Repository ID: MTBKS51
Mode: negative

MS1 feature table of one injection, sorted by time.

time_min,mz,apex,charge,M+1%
14.31,114.933,1.9e1,-,-
14.31,197.855,9.9e0,-,-
14.32,168.835,2.6e1,-,-
14.32,123.901,1.1e1,-,-
14.32,421.224,2.0e1,-,-
14.33,707.466,1.2e1,-,-
14.33,118.899,1.1e1,-,-
14.34,125.926,2.5e1,-,-
14.34,485.272,2.4e1,-,-
14.34,353.200,1.2e1,-,-
14.35,321.211,1.0e1,-,-
14.36,708.471,9.1e0,-,-
14.36,725.492,3.0e0,-,-
14.37,200.855,2.5e1,-,-
14.37,174.829,1.7e1,-,-
14.37,713.156,1.1e1,-,-
14.38,197.807,1.2e1,-,-
14.38,114.929,1.9e1,-,-
14.38,113.926,1.6e1,-,-
14.40,326.193,1.3e1,-,-
14.40,159.871,8.1e0,-,-
14.41,199.849,3.4e1,-,-
14.41,128.926,8.1e0,-,-
14.42,117.925,3.6e1,-,-
14.42,681.460,1.5e1,-,-
14.42,135.895,8.1e0,-,-
14.43,112.983,1.5e1,-,-
14.43,234.818,1.3e1,-,-
14.43,118.923,1.0e1,-,-
14.43,685.454,9.1e0,-,-
14.43,161.863,7.1e0,-,-
14.43,137.007,2.6e1,-,-
14.43,101.932,1.5e1,-,-
14.43,406.270,1.0e1,-,-
14.44,405.255,3.1e1,-,-
14.44,174.857,2.5e1,-,-
14.44,713.150,1.3e1,-,-
14.45,743.461,1.0e1,-,-
14.46,201.858,9.1e0,-,-
14.47,114.932,2.1e1,-,-
14.47,344.862,1.0e1,-,-
14.48,683.440,1.2e1,-,-
14.50,102.936,1.9e1,-,-
14.50,707.471,1.4e1,-,-
14.51,172.830,2.7e1,-,-
14.51,114.935,2.0e1,-,-
14.52,326.183,1.2e1,-,-
14.53,112.981,1.7e1,-,-
14.53,481.324,8.1e0,-,-
14.54,125.927,2.7e1,-,-
14.54,136.891,2.9e1,-,-
14.54,172.836,2.8e1,-,-
14.55,174.863,1.8e1,-,-
14.56,161.863,1.2e1,-,-
14.57,168.840,1.7e1,-,-
14.58,170.835,3.1e1,-,-
14.58,368.975,6.1e0,-,-
14.59,160.842,8.1e0,-,-
14.60,457.783,8.7e0,-,-
14.61,180.860,9.3e0,-,-
14.62,135.898,8.1e0,-,-
14.63,163.860,8.1e0,-,-
14.64,112.984,1.6e1,-,-
14.64,682.447,9.1e0,-,-
14.65,485.277,2.7e1,-,-
14.65,656.420,1.6e1,-,-
14.65,714.185,8.1e0,-,-
14.65,125.928,2.0e1,-,-
14.65,707.450,1.5e1,-,-
14.65,104.929,6.1e0,-,-
14.68,162.838,1.2e1,-,-
14.69,713.171,1.9e1,-,-
14.69,201.857,9.1e0,-,-
14.70,136.892,3.3e1,-,-
14.70,155.865,6.1e0,-,-
14.71,270.858,6.1e0,-,-
14.72,405.261,3.8e1,-,-
14.74,199.845,3.4e1,-,-
14.74,714.197,1.4e1,-,-
14.75,168.836,2.0e1,-,-
14.75,681.447,1.9e1,-,-
14.75,272.787,1.0e1,-,-
14.76,101.931,2.1e1,-,-
14.76,707.462,1.4e1,-,-
14.77,926.238,1.1e1,-,-
14.78,170.830,2.4e1,-,-
14.79,485.274,3.5e1,-,-
14.79,184.863,1.2e1,-,-
14.79,104.928,6.1e0,-,-
14.80,421.230,1.5e1,-,-
14.81,144.920,3.4e1,-,-
14.81,293.180,2.2e1,-,-
14.81,234.817,1.6e1,-,-
14.81,263.163,1.1e1,-,-
14.82,125.927,3.7e1,-,-
14.82,200.853,3.5e1,-,-
14.82,123.902,1.2e1,-,-
14.82,113.925,2.0e1,-,-
14.83,128.928,6.1e0,-,-
14.84,208.826,1.5e1,-,-
14.84,153.872,8.1e0,-,-
14.86,170.835,3.2e1,-,-
14.87,174.862,2.0e1,-,-
14.87,299.250,8.1e0,-,-
14.87,101.928,2.6e1,-,-
14.87,326.179,1.4e1,-,-
14.87,132.900,8.2e0,-,-
14.87,141.923,8.1e0,-,-
14.89,172.831,3.5e1,-,-
14.89,114.936,2.2e1,-,-
14.89,406.275,1.4e1,-,-
14.89,160.839,7.1e0,-,-
14.90,683.474,2.1e1,-,-
14.91,713.166,1.9e1,-,-
14.91,217.859,1.0e1,-,-
14.91,457.781,8.7e0,-,-
14.92,925.200,1.2e1,-,-
14.93,125.928,3.7e1,-,-
14.93,102.938,1.8e1,-,-
14.93,803.514,7.1e0,-,-
14.93,145.930,7.1e0,-,-
14.93,144.921,3.3e1,-,-
14.93,112.984,2.1e1,-,-
14.95,707.455,1.9e1,-,-
14.96,206.822,5.1e0,-,-
14.97,308.750,1.4e1,-,-
14.97,183.857,8.8e0,-,-
14.98,743.465,1.1e1,-,-
14.99,201.850,2.1e1,-,-
14.99,925.235,1.6e1,-,-
15.01,174.827,9.1e0,-,-
15.02,170.830,2.5e1,-,-
15.02,197.851,1.3e1,-,-
15.02,191.846,1.1e1,-,-
15.03,135.896,1.1e1,-,-
15.04,293.173,3.7e1,-,-
15.05,174.862,2.9e1,-,-
15.05,118.897,9.0e0,-,-
15.05,164.834,7.1e0,-,-
15.07,406.263,2.5e1,-,-
15.09,176.855,1.5e1,-,-
15.09,713.163,2.3e1,-,-
15.10,189.856,1.3e1,-,-
15.10,684.456,1.1e1,-,-
15.12,132.868,8.9e0,-,-
15.13,170.835,1.9e1,-,-
15.13,145.922,1.2e1,-,-
15.14,136.887,3.9e1,-,-
15.14,216.853,3.6e1,-,-
15.14,183.859,1.4e1,-,-
15.15,433.333,1.6e1,-,-
15.15,190.849,1.3e1,-,-
15.15,263.162,1.0e1,-,-
15.15,234.813,2.3e1,-,-
15.15,217.857,2.2e1,-,-
15.15,308.744,1.9e1,-,-
15.15,102.929,1.3e1,-,-
15.16,114.934,3.0e1,-,-
15.16,743.484,1.5e1,-,-
15.16,376.714,1.2e1,-,-
15.16,492.098,1.0e1,-,-
15.17,184.860,2.4e1,-,-
15.17,197.856,1.7e1,-,-
15.18,485.281,2.8e1,-,-
15.18,183.853,1.1e1,-,-
15.18,306.752,1.0e1,-,-
15.18,138.890,6.1e0,-,-
15.19,272.793,1.9e1,-,-
15.20,326.191,1.3e1,-,-
15.20,707.466,2.0e1,-,-
15.20,135.895,1.4e1,-,-
15.20,387.696,8.1e0,-,-
15.21,208.823,2.4e1,-,-
15.21,465.325,1.5e1,-,-
15.22,136.892,4.3e1,-,-
15.23,395.254,4.2e1,-,-
15.24,343.718,1.1e1,-,-
15.26,102.938,1.9e1,-,-
15.26,585.354,1.5e1,-,-
15.27,114.933,3.6e1,-,-
15.27,310.745,2.3e1,-,-
15.27,123.902,1.4e1,-,-
15.27,120.903,6.1e0,-,-
15.28,118.931,3.1e1,-,-
15.28,471.322,9.1e0,-,-
15.29,172.862,1.6e1,-,-
15.30,174.863,3.2e1,-,-
15.30,213.858,9.1e0,-,-
15.31,101.931,3.9e1,-,-
15.31,421.223,2.4e1,-,-
15.31,210.824,1.8e1,-,-
15.31,637.143,1.0e1,-,-
15.31,868.406,6.1e0,-,-
15.32,102.931,2.2e1,-,-
15.32,421.218,2.1e1,-,-
15.33,263.158,1.4e1,-,-
15.33,267.789,8.2e0,-,-
15.34,141.922,1.2e1,-,-
15.34,109.934,8.4e0,-,-
15.36,457.307,3.4e1,-,-
